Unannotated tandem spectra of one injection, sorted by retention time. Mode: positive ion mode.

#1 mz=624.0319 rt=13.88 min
331.9539 | 166
351.9579 | 112
393.9688 | 320
413.9752 | 216
415.9705 | 154
455.9857 | 242
475.9919 | 240
477.9878 | 455
540.0054 | 1197
541.0060 | 177
558.0145 | 377
622.0289 | 9999
624.0312 | 189

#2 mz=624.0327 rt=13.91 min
289.9416 | 112
331.9521 | 182
351.9589 | 147
393.9685 | 376
413.9758 | 205
415.9708 | 245
455.9853 | 251
475.9924 | 302
477.9875 | 475
540.0047 | 1100
541.0073 | 160
558.0148 | 386
622.0289 | 9999
624.0319 | 214

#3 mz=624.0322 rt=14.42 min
289.9414 | 118
331.9511 | 201
351.9590 | 126
393.9693 | 322
413.9771 | 204
415.9698 | 194
455.9857 | 226
457.9811 | 109
475.9914 | 301
477.9880 | 464
540.0038 | 1251
541.0080 | 164
558.0154 | 387
622.0288 | 9999
624.0319 | 232

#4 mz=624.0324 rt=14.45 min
289.9421 | 118
331.9524 | 165
351.9603 | 145
393.9692 | 339
413.9759 | 181
415.9711 | 198
455.9861 | 281
475.9921 | 294
477.9879 | 500
540.0046 | 1110
541.0058 | 118
558.0138 | 387
622.0289 | 9999
624.0319 | 260

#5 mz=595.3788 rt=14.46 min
181.0136 | 809
186.0792 | 1152
228.0941 | 823
252.0765 | 987
270.9980 | 782
277.1484 | 631
279.2304 | 631
282.0342 | 1015
297.1843 | 617
301.8181 | 604
302.1808 | 644
320.1100 | 727
320.2238 | 672
321.8515 | 617
335.1194 | 727
337.0617 | 686
341.1688 | 686
353.0339 | 1029
357.9623 | 809
369.2191 | 713
385.1895 | 974
394.7713 | 604
399.1634 | 768
407.1015 | 644
418.9294 | 741
431.9424 | 864
459.8903 | 782
460.0139 | 659
462.7379 | 933
464.7712 | 699
475.9843 | 672
500.6731 | 823
505.0816 | 741
505.6089 | 644
509.2582 | 1276
595.3781 | 9999

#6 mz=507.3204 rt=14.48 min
140.0866 | 969
155.0132 | 1028
188.9921 | 793
205.9975 | 763
206.0203 | 705
213.0436 | 822
213.0755 | 763
225.0067 | 1028
228.0102 | 807
229.1312 | 705
230.0903 | 1248
230.1312 | 851
233.8399 | 705
239.0635 | 822
243.1159 | 1072
255.0202 | 763
269.1132 | 763
277.9796 | 866
295.7977 | 881
310.9894 | 749
323.2525 | 720
323.7797 | 1160
338.2264 | 822
345.9987 | 720
353.0109 | 881
360.8596 | 749
370.1089 | 763
381.1693 | 734
418.7250 | 763
448.8768 | 734
459.7994 | 954
460.1064 | 851
461.1729 | 1042
484.6957 | 793
505.3179 | 1263
507.3202 | 9999

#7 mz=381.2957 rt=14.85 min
55.9563 | 3720
68.8859 | 3603
99.0400 | 4069
100.0724 | 3547
111.0803 | 6161
111.1172 | 3952
114.1049 | 5346
114.9856 | 3371
116.9743 | 3779
121.0991 | 3952
123.0802 | 4419
128.1033 | 4011
128.9867 | 3779
135.1140 | 6625
139.1041 | 3371
151.1465 | 3547
153.0218 | 3488
156.1332 | 5580
163.1449 | 4128
183.0302 | 3488
184.1682 | 3430
186.2253 | 3547
195.2178 | 3720
214.2525 | 6337
223.8806 | 4360
237.2121 | 3662
254.1065 | 4709
254.2435 | 3662
261.2603 | 3603
280.0779 | 4011
321.3078 | 9999
321.3735 | 3720
323.8156 | 3430
338.3392 | 5756
339.2346 | 3430
381.2970 | 7734

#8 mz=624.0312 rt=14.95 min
269.9370 | 143
331.9528 | 215
351.9569 | 158
393.9693 | 360
413.9743 | 217
415.9717 | 241
455.9848 | 260
457.9802 | 124
475.9922 | 373
477.9872 | 597
540.0052 | 1247
541.0069 | 175
558.0141 | 396
622.0287 | 9999
624.0317 | 216

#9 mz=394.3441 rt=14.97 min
69.9043 | 388
75.9235 | 291
115.9657 | 341
119.0734 | 278
134.0970 | 1177
136.0871 | 228
138.1564 | 240
151.1051 | 291
156.9939 | 477
158.9902 | 363
159.9943 | 245
163.0816 | 249
173.0102 | 236
174.9920 | 228
175.1436 | 320
198.9966 | 245
207.8414 | 245
213.0230 | 240
217.0513 | 312
229.1659 | 295
255.0963 | 262
261.1834 | 295
277.1352 | 291
303.2320 | 228
305.9624 | 232
313.1422 | 232
315.8177 | 384
318.0187 | 240
323.2570 | 464
323.2858 | 240
324.2605 | 232
325.2661 | 232
349.2289 | 312
350.2309 | 232
355.1809 | 228
394.3451 | 9999

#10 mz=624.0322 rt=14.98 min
331.9528 | 217
351.9596 | 125
393.9699 | 282
413.9759 | 197
415.9716 | 191
455.9852 | 251
457.9803 | 110
475.9919 | 251
477.9871 | 403
540.0043 | 1155
541.0068 | 167
558.0127 | 433
622.0284 | 9999
624.0325 | 212

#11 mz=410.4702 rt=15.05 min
98.9749 | 674
125.0043 | 778
135.1174 | 763
149.0257 | 1078
151.9323 | 763
167.0323 | 763
174.9939 | 853
183.8139 | 674
184.0188 | 1063
184.0700 | 674
189.1614 | 629
192.9750 | 674
197.1616 | 958
208.9148 | 734
214.2526 | 868
217.0164 | 718
234.9047 | 659
240.8866 | 688
240.9328 | 913
241.0871 | 688
242.2836 | 988
242.8620 | 943
243.7984 | 599
273.1032 | 734
300.1252 | 644
303.1563 | 898
311.2881 | 688
327.2211 | 913
344.1496 | 614
346.2473 | 674
349.1830 | 674
360.9663 | 688
363.1639 | 793
393.0674 | 674
394.4084 | 853
410.4710 | 9999

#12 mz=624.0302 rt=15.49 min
287.9469 | 104
289.9423 | 101
290.9264 | 111
331.9542 | 241
351.9594 | 131
393.9690 | 460
413.9748 | 240
415.9709 | 288
455.9854 | 343
475.9921 | 402
477.9876 | 583
540.0048 | 1205
541.0064 | 162
558.0161 | 459
622.0289 | 9999
624.0327 | 229

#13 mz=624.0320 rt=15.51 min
289.9425 | 104
331.9530 | 238
351.9590 | 143
353.9556 | 106
393.9703 | 413
413.9745 | 213
415.9708 | 215
455.9848 | 369
457.9810 | 125
475.9907 | 410
477.9865 | 600
540.0052 | 1289
541.0071 | 181
558.0159 | 470
622.0290 | 9999
624.0312 | 214

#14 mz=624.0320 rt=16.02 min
331.9516 | 189
351.9593 | 122
393.9685 | 338
413.9738 | 194
415.9721 | 180
455.9859 | 257
475.9924 | 288
477.9875 | 511
540.0042 | 1150
541.0059 | 174
558.0146 | 393
622.0286 | 9999
624.0323 | 192

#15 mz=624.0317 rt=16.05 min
331.9513 | 203
351.9586 | 114
393.9693 | 282
413.9760 | 158
415.9702 | 212
455.9843 | 257
475.9923 | 302
477.9880 | 469
540.0043 | 1308
541.0065 | 157
558.0145 | 365
622.0287 | 9999
624.0311 | 187

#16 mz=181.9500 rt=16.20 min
77.9072 | 836
88.9379 | 685
96.9731 | 820
97.9680 | 9999
98.8954 | 752
98.9114 | 1103
98.9671 | 1120
100.9333 | 1137
101.9517 | 702
111.9682 | 702
113.9636 | 2391
114.9643 | 820
116.9747 | 435
117.9459 | 786
117.9804 | 920
118.9388 | 786
118.9586 | 1171
128.9393 | 2124
130.0431 | 886
131.9760 | 719
134.9623 | 970
136.9509 | 1120
137.9647 | 970
139.0994 | 1254
141.9587 | 2224
141.9795 | 1187
149.0351 | 1321
155.9792 | 1087
159.9653 | 853
167.9195 | 836
178.9148 | 853

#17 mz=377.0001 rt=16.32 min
107.0182 | 2197
115.9576 | 9999
116.9571 | 1231
123.1353 | 1193
125.9905 | 1401
132.9356 | 1383
133.9252 | 1193
133.9665 | 1193
140.0105 | 1496
151.9419 | 1231
169.9243 | 1231
178.9919 | 1250
188.9601 | 1231
191.8854 | 1212
197.0300 | 1250
205.0679 | 1231
211.9651 | 1231
225.9972 | 1231
245.9379 | 1212
246.9208 | 3503
294.7697 | 1250
296.1911 | 1477
297.1052 | 1363
299.1774 | 1231
313.2010 | 4641
314.8537 | 1913
314.9807 | 1401
331.2101 | 1421
331.9597 | 2462
332.2152 | 1534
334.1535 | 1648
337.1840 | 1572
353.9529 | 1572
355.1916 | 1799
373.9796 | 1269
374.9548 | 1534

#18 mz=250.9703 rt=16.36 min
97.9706 | 495
98.9331 | 579
113.9636 | 1694
115.9593 | 9999
116.9611 | 1189
117.9584 | 863
131.9758 | 1168
132.9653 | 663
133.9694 | 3242
134.9711 | 800
138.9635 | 632
151.8633 | 474
151.9793 | 1074
152.9488 | 705
153.8860 | 600
156.8916 | 537
158.0640 | 642
158.9023 | 516
165.8984 | 579
170.9909 | 505
174.9094 | 642
178.9760 | 642
181.0081 | 474
182.9844 | 516
184.9498 | 484
187.9954 | 579
193.9672 | 516
194.9593 | 621
199.1450 | 558
201.0204 | 537
201.1218 | 621
209.9269 | 484
211.9883 | 505
212.9937 | 579
229.8956 | 652
240.9323 | 516

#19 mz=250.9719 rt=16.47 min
58.9452 | 351
84.0851 | 471
97.9647 | 379
113.9630 | 780
115.9590 | 9999
115.9823 | 351
116.9601 | 871
125.9681 | 513
126.9673 | 365
131.9722 | 1546
132.1026 | 485
133.9701 | 1483
134.9707 | 794
139.9563 | 485
152.9412 | 387
152.9651 | 457
153.9648 | 372
156.8890 | 1068
160.9081 | 702
160.9560 | 358
168.9254 | 415
168.9694 | 415
174.8980 | 878
175.0697 | 401
177.0187 | 365
183.0677 | 541
183.9105 | 379
184.9417 | 394
188.9695 | 365
194.0086 | 379
203.9449 | 422
207.9414 | 422
212.9443 | 401
227.9556 | 513
247.1206 | 506
247.9556 | 358

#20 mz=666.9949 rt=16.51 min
169.0030 | 332
227.0981 | 321
248.8977 | 448
267.9532 | 315
274.8166 | 304
288.9322 | 337
292.9364 | 393
329.9590 | 332
331.9519 | 464
345.8250 | 525
360.9428 | 321
379.7931 | 387
396.9617 | 304
417.8717 | 326
437.8073 | 304
445.7747 | 359
455.9824 | 343
471.9158 | 431
473.7383 | 359
477.9873 | 769
490.9704 | 310
504.7147 | 326
538.9245 | 393
540.0010 | 1350
558.0276 | 326
560.6569 | 404
568.6774 | 354
581.8356 | 315
609.8597 | 348
622.0266 | 9999
623.0259 | 1986
624.0347 | 343
631.6199 | 348
634.0001 | 332
639.9550 | 376
646.5796 | 326

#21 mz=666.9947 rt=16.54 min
152.0544 | 348
186.9665 | 484
199.1337 | 361
228.9261 | 361
246.8694 | 387
246.9051 | 374
248.8925 | 361
332.9465 | 348
336.8007 | 393
403.1441 | 374
416.0025 | 425
435.7094 | 367
445.7244 | 477
446.6902 | 419
464.7706 | 393
471.2942 | 355
474.3501 | 458
478.0115 | 432
478.7762 | 509
482.7118 | 400
508.6073 | 355
519.8853 | 355
526.7106 | 367
540.0016 | 1031
557.9989 | 380
582.0291 | 632
599.6482 | 393
602.0222 | 600
622.0266 | 9999
622.1163 | 651
623.0290 | 1670
624.0291 | 638
637.0067 | 490
641.0920 | 458
648.9929 | 393
657.5077 | 374

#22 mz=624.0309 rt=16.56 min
331.9521 | 144
351.9589 | 102
393.9687 | 301
413.9740 | 185
415.9709 | 191
455.9853 | 263
475.9907 | 280
477.9870 | 475
540.0044 | 1158
541.0059 | 152
558.0131 | 409
622.0286 | 9999
624.0316 | 262

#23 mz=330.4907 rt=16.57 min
128.8720 | 1362
128.8964 | 1138
144.8928 | 875
156.8649 | 1075
157.8777 | 875
171.8653 | 1063
172.8619 | 5673
172.8910 | 1350
173.8684 | 1350
179.8768 | 1875
179.8930 | 1650
180.8879 | 1175
190.8711 | 7660
191.8752 | 1787
194.8707 | 875
196.8877 | 900
200.8678 | 3449
201.8646 | 1300
202.8710 | 3349
203.8724 | 975
208.8828 | 9999
209.8849 | 1725
215.9776 | 937
218.8671 | 2375
220.8858 | 1288
226.8927 | 6064
230.8920 | 1037
236.8766 | 1775
238.8879 | 1225
246.8621 | 3474
254.8835 | 1063
264.8718 | 3586
269.1618 | 950
282.8850 | 2187
288.3582 | 900
300.8826 | 1037

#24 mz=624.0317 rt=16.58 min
289.9408 | 150
331.9526 | 186
351.9587 | 124
393.9690 | 318
413.9748 | 190
415.9691 | 232
455.9850 | 293
475.9916 | 301
477.9875 | 568
540.0040 | 1323
541.0058 | 162
558.0140 | 429
622.0285 | 9999
624.0309 | 217

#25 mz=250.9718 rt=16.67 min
99.9897 | 424
113.9636 | 1280
115.9588 | 9999
116.9633 | 500
117.9933 | 485
131.9701 | 386
132.1026 | 386
132.9699 | 424
133.9708 | 2788
134.9682 | 386
144.9765 | 379
147.0807 | 394
151.0706 | 424
151.9833 | 386
152.9528 | 485
155.9791 | 417
156.8891 | 1008
163.9048 | 417
165.9957 | 576
167.9146 | 379
170.9531 | 454
172.8543 | 454
173.8777 | 538
178.9201 | 386
179.8785 | 386
185.9297 | 424
188.9586 | 379
190.8569 | 462
190.9091 | 470
203.9336 | 727
204.9397 | 470
205.0194 | 409
212.8660 | 424
224.9273 | 553
227.9616 | 386
236.1522 | 424

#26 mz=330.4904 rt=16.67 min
122.9875 | 920
128.8684 | 1388
133.0685 | 1071
136.0753 | 1207
149.0642 | 1041
158.8633 | 950
161.8689 | 920
164.9549 | 995
166.9449 | 1568
172.8615 | 7890
174.8620 | 1357
189.8745 | 1146
190.8718 | 8236
200.8692 | 2081
202.8710 | 3574
203.8721 | 1297
208.8834 | 9999
210.9591 | 950
215.8549 | 920
218.8645 | 1885
220.8813 | 1312
220.9032 | 920
222.8792 | 920
224.8928 | 980
225.8955 | 1236
226.8926 | 4887
235.9781 | 1207
236.9960 | 1041
239.8874 | 995
246.8591 | 3440
254.8863 | 2368
264.8740 | 3906
264.9260 | 1116
270.9845 | 935
279.0474 | 920
282.8818 | 3484

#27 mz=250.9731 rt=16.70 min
85.0484 | 558
99.9877 | 576
106.9894 | 496
107.0881 | 505
113.9638 | 532
114.9647 | 825
115.0538 | 629
115.9597 | 9999
116.9618 | 425
132.9745 | 399
133.9686 | 2084
133.9941 | 629
138.9681 | 452
151.9893 | 629
152.9504 | 399
156.8891 | 417
157.8891 | 496
160.9115 | 1011
160.9938 | 620
164.9984 | 488
166.9600 | 399
170.9545 | 425
171.9487 | 434
172.9903 | 682
174.9750 | 488
178.9227 | 620
181.1150 | 496
182.9198 | 594
186.9774 | 620
188.9094 | 425
193.9477 | 585
197.8650 | 612
202.9781 | 408
203.9393 | 452
226.9424 | 603
228.8809 | 523

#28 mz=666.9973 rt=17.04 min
114.9259 | 382
115.9553 | 397
135.0154 | 443
226.8736 | 397
227.9197 | 374
267.9419 | 397
279.2666 | 397
285.0127 | 405
328.9182 | 397
336.8205 | 412
350.3271 | 496
351.9549 | 374
352.9998 | 428
393.9722 | 572
415.9904 | 466
455.9814 | 626
457.9777 | 412
475.9946 | 527
477.9838 | 1267
483.7212 | 397
488.1468 | 443
493.9745 | 458
494.4826 | 420
506.7218 | 374
519.9941 | 725
539.9996 | 1802
541.0031 | 428
552.4786 | 428
558.0248 | 763
602.0233 | 458
621.9507 | 481
622.0269 | 9999
622.4911 | 382
623.0325 | 1214
626.4601 | 374
655.9569 | 511

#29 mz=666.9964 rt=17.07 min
165.1592 | 355
167.9967 | 355
185.9486 | 400
205.9740 | 349
266.9195 | 362
278.8979 | 336
289.9467 | 336
331.9518 | 400
334.9515 | 387
337.9340 | 368
351.9883 | 368
379.0418 | 381
383.2096 | 355
393.9718 | 501
404.8740 | 349
415.9752 | 590
432.8759 | 343
455.9805 | 387
477.9961 | 818
493.0690 | 374
517.9969 | 387
518.6305 | 470
540.0036 | 527
557.6392 | 393
558.0115 | 698
559.0107 | 362
570.8314 | 343
582.0206 | 590
594.6934 | 565
602.0161 | 489
622.0243 | 9999
622.1381 | 539
623.0272 | 2746
623.0862 | 1022
624.0334 | 590
649.0009 | 438

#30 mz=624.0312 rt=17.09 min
289.9417 | 143
331.9517 | 163
351.9583 | 126
393.9689 | 325
413.9752 | 204
415.9702 | 167
455.9854 | 228
475.9906 | 312
477.9870 | 514
540.0042 | 1139
541.0065 | 156
558.0141 | 384
622.0286 | 9999
624.0300 | 205

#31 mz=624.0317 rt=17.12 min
289.9414 | 103
331.9518 | 180
351.9586 | 132
393.9693 | 350
413.9750 | 162
415.9713 | 195
455.9852 | 206
475.9915 | 316
477.9877 | 467
540.0041 | 1187
541.0054 | 164
558.0142 | 407
622.0290 | 9999
624.0318 | 232

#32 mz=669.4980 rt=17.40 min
116.0024 | 1329
129.0973 | 1214
133.9850 | 1041
198.9795 | 1272
200.0240 | 983
228.9141 | 1291
260.9583 | 1310
329.1599 | 1059
338.8410 | 1291
345.0271 | 1098
370.9663 | 1156
385.0916 | 1059
389.4022 | 1021
391.0239 | 1156
393.9774 | 1579
411.7627 | 1349
415.9805 | 1349
417.9938 | 1079
454.8989 | 1117
455.8152 | 1098
459.9666 | 1233
477.9748 | 1098
478.0057 | 1117
493.0693 | 1002
502.0435 | 1214
519.9813 | 1156
540.0054 | 2658
541.0004 | 1098
582.0250 | 1869
602.0239 | 2600
603.0117 | 1117
622.0289 | 9999
622.1888 | 1117
623.0262 | 2215
624.0259 | 1676
639.6687 | 1503

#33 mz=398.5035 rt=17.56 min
113.9639 | 2854
115.9591 | 9999
129.9435 | 1064
131.9701 | 1571
133.9695 | 5776
134.0472 | 1233
147.1219 | 1216
155.9768 | 1317
159.9688 | 1149
175.0909 | 1385
186.9612 | 1909
191.0329 | 1081
246.9253 | 2129
247.9314 | 1520
265.9561 | 1418
269.9360 | 1301
295.9743 | 1131
297.9660 | 1216
299.9043 | 1081
316.0118 | 1182
326.9854 | 1233
327.9865 | 1064
334.9230 | 1081
334.9591 | 1487
337.2060 | 1081
349.0004 | 1115
360.0184 | 1098
375.9584 | 1435
393.9680 | 1791

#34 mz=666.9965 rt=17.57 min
126.9943 | 970
169.1634 | 862
182.9684 | 701
225.1346 | 727
290.9193 | 727
290.9973 | 916
295.1318 | 835
297.2288 | 727
305.1284 | 916
321.2063 | 687
344.8243 | 822
347.9615 | 903
367.7766 | 727
402.7734 | 862
403.9871 | 674
419.0107 | 727
442.2610 | 701
443.4449 | 876
455.9983 | 809
460.7730 | 997
468.7521 | 984
475.9928 | 876
477.7639 | 741
477.9839 | 957
513.5735 | 876
520.0032 | 687
539.9959 | 755
540.9898 | 1213
544.5278 | 755
611.9730 | 862
620.7919 | 768
622.0303 | 9999
622.1298 | 903
623.0301 | 1092
624.0352 | 768
653.3609 | 795

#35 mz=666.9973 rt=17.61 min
67.0407 | 740
132.0753 | 768
149.9441 | 810
170.9780 | 796
183.1378 | 768
282.0675 | 712
288.9331 | 768
298.8966 | 866
308.1690 | 754
312.1860 | 838
320.9533 | 796
323.2222 | 754
324.2164 | 936
343.7657 | 838
344.9091 | 838
346.1987 | 768
349.9629 | 866
372.1658 | 880
377.8126 | 726
410.9164 | 740
441.0912 | 782
462.0410 | 754
475.3424 | 782
475.9904 | 768
477.9793 | 852
483.9708 | 978
486.4315 | 880
493.7186 | 950
539.9957 | 1355
558.0095 | 1243
559.0536 | 768
602.0142 | 1145
622.0285 | 9999
622.0994 | 1061
622.1509 | 893
623.0256 | 2710

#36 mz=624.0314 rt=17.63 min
289.9423 | 111
331.9530 | 181
351.9586 | 111
393.9687 | 323
413.9754 | 179
415.9700 | 199
455.9858 | 260
475.9921 | 313
477.9882 | 517
540.0049 | 1198
541.0062 | 165
558.0141 | 417
622.0287 | 9999
624.0328 | 197

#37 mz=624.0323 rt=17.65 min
289.9423 | 119
331.9529 | 152
351.9590 | 101
393.9688 | 339
413.9743 | 199
415.9706 | 155
455.9867 | 240
457.9834 | 100
475.9932 | 255
477.9875 | 503
540.0056 | 1110
541.0061 | 168
558.0148 | 387
622.0291 | 9999
624.0312 | 195

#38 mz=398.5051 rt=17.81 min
98.9767 | 959
113.9638 | 1288
115.9590 | 9999
117.9576 | 833
125.0085 | 897
133.9700 | 1982
137.9882 | 859
191.9599 | 871
205.0823 | 846
206.9671 | 1124
228.9684 | 1451
229.9202 | 1061
243.0971 | 909
247.9315 | 2336
265.9543 | 909
268.9207 | 871
269.9367 | 1276
270.9167 | 2084
271.9969 | 859
291.9393 | 846
311.9444 | 1666
313.1984 | 1023
319.1950 | 1401
331.9521 | 1073
332.9399 | 1490
333.9486 | 1174
336.9938 | 972
339.9875 | 846
355.1995 | 922
367.0031 | 1035
373.9620 | 3056
376.9454 | 833
379.2474 | 871
393.9671 | 1413

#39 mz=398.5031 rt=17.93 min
113.9640 | 1606
115.9597 | 9999
117.9563 | 1291
126.9585 | 1086
131.8927 | 1102
131.9753 | 1102
133.9685 | 3244
150.9829 | 1181
210.9174 | 1118
220.8691 | 1339
243.9399 | 1102
247.9300 | 3181
248.9728 | 1165
250.9172 | 1369
254.9236 | 1700
254.9598 | 1276
260.9425 | 1118
264.9231 | 1134
274.9686 | 1086
285.9470 | 2724
287.9469 | 1086
289.9776 | 1260
290.0029 | 1213
294.9816 | 1102
309.9510 | 1764
313.9435 | 1811
313.9694 | 1181
316.9815 | 1969
331.9550 | 2771
333.9466 | 1559
334.9276 | 1102
351.9601 | 1732
353.9578 | 1465
393.9687 | 2834
395.9688 | 2441

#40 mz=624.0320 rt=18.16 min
289.9413 | 122
331.9525 | 137
351.9589 | 142
393.9698 | 393
413.9753 | 213
415.9716 | 212
455.9860 | 278
457.9817 | 102
475.9910 | 272
477.9875 | 453
540.0051 | 1274
541.0083 | 154
558.0142 | 421
622.0286 | 9999
624.0325 | 230

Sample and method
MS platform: maXis
Study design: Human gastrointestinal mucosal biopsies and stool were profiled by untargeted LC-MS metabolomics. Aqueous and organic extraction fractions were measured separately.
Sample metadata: method: aqueous extract, maXis; run type: blank
Study: Human dataset
MassIVE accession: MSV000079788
